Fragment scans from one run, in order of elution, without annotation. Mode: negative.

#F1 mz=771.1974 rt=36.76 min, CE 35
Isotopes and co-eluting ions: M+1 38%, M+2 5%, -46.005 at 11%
{455.555, 36}  {567.355, 30}  {581.172, 30}  {608.224, 34}  {609.335, 97}  {724.930, 35}  {726.090, 33}  {727.319, 100}  {753.673, 30}  {762.604, 39}

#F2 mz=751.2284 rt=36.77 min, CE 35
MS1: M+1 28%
{707.399, 5}  {708.697, 13}  {709.447, 100}

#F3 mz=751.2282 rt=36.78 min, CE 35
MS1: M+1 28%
{707.334, 21}  {708.325, 100}

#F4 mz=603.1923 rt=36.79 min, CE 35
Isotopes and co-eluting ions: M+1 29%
{189.144, 2}  {413.285, 13}  {431.202, 100}  {465.248, 4}  {585.364, 17}

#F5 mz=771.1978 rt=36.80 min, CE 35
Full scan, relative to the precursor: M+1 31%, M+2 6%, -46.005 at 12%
{591.445, 25}  {607.297, 53}  {608.235, 21}  {609.218, 50}  {725.142, 52}  {726.231, 22}  {727.352, 83}  {735.492, 21}  {752.664, 100}  {753.438, 30}

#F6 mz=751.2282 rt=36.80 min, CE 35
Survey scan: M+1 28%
{707.329, 4}  {708.424, 6}  {709.340, 100}

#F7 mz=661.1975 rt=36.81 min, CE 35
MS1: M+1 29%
{379.207, 23}  {398.190, 40}  {485.278, 23}  {486.289, 25}  {499.203, 21}  {500.384, 31}  {519.260, 17}  {594.187, 100}  {616.180, 20}  {618.341, 45}

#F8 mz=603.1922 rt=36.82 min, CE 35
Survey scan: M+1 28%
{189.043, 2}  {299.215, 2}  {413.269, 12}  {431.176, 100}  {465.245, 4}  {585.224, 14}

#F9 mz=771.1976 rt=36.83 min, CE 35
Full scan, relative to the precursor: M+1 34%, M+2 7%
{391.052, 15}  {527.471, 42}  {595.520, 16}  {609.090, 59}  {651.146, 20}  {725.189, 100}  {726.555, 21}  {727.264, 66}  {752.173, 44}  {752.913, 26}

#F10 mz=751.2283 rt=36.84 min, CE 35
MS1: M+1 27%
{707.252, 5}  {708.424, 18}  {709.346, 100}

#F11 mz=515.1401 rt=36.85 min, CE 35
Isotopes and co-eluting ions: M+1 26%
{177.084, 42}  {193.076, 22}  {217.130, 10}  {235.093, 7}  {337.181, 100}  {339.168, 13}  {355.180, 21}  {395.273, 21}  {471.301, 33}  {497.224, 32}

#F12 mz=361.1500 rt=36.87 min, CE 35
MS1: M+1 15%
{167.090, 3}  {181.007, 38}  {183.070, 20}  {199.019, 3}  {317.115, 3}  {329.221, 23}  {343.267, 100}

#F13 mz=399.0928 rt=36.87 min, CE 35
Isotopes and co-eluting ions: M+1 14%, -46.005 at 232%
{176.009, 7}  {191.083, 100}  {352.346, 4}  {353.169, 5}

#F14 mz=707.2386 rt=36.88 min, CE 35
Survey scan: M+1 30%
{353.100, 11}  {459.322, 8}  {485.259, 18}  {503.309, 66}  {545.270, 8}  {547.412, 11}  {621.302, 29}  {647.315, 86}  {663.133, 10}  {665.339, 100}

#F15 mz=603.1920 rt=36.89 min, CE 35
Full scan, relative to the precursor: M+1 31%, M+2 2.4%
{189.157, 2}  {299.192, 2}  {413.198, 12}  {414.292, 3}  {431.247, 100}  {432.228, 25}  {465.254, 4}  {585.281, 13}  {586.347, 6}

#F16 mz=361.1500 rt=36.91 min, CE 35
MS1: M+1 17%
{167.090, 5}  {181.046, 31}  {183.077, 21}  {199.073, 3}  {317.314, 5}  {329.246, 46}  {343.254, 100}

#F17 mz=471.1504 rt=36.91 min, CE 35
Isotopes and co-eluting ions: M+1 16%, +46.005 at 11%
{263.102, 100}  {427.172, 3}

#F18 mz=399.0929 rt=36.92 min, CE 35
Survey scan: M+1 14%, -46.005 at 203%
{176.024, 7}  {190.990, 100}  {219.106, 2}  {352.798, 7}

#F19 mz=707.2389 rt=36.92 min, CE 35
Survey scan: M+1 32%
{341.293, 6}  {353.143, 8}  {459.223, 7}  {485.349, 17}  {503.272, 67}  {505.412, 9}  {545.240, 6}  {621.345, 18}  {647.334, 78}  {665.325, 100}

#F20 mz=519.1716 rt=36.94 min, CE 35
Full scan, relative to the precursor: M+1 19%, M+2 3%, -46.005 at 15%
{343.288, 100}  {361.205, 2}  {457.364, 6}  {475.344, 9}  {501.238, 15}

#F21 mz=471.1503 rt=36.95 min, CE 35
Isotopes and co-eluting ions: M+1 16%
{263.189, 100}  {424.378, 4}  {425.088, 6}  {427.239, 2}

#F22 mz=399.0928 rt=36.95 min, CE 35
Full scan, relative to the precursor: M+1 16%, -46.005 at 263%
{176.004, 8}  {190.952, 100}

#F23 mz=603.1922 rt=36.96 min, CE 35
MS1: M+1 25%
{189.082, 3}  {413.172, 12}  {414.177, 4}  {431.181, 100}  {432.289, 23}  {465.284, 4}  {466.208, 2}  {585.252, 15}  {586.345, 5}

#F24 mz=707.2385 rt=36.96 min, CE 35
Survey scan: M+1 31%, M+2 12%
{353.181, 23}  {485.390, 19}  {503.268, 73}  {504.463, 9}  {505.309, 13}  {545.359, 10}  {547.381, 8}  {621.350, 20}  {647.306, 85}  {665.326, 100}

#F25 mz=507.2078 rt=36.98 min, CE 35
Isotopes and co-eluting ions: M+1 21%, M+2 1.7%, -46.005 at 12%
{461.254, 100}  {489.358, 2}

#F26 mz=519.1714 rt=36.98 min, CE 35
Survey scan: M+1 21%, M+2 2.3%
{343.197, 100}  {361.339, 3}  {457.369, 6}  {475.220, 10}  {501.333, 12}

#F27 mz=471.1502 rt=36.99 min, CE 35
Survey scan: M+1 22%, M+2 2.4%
{263.113, 100}  {424.280, 3}  {424.907, 9}

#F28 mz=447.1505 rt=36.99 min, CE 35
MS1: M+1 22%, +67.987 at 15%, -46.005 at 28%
{401.204, 100}

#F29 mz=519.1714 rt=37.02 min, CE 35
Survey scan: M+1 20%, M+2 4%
{175.068, 3}  {343.298, 100}  {457.355, 7}  {475.280, 12}  {501.250, 10}

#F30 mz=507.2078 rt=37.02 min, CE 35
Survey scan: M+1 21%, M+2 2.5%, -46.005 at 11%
{461.278, 100}

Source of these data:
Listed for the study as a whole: Petroselinum crispum, blank sample
Mass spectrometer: LTQ-FT (Thermo Fisher Scientific)
Sample: tissue: root; organism: Petroselinum crispum; treatment: cultivation shelf grown, 34S labeled
Title: LC-MS analysis of parsley
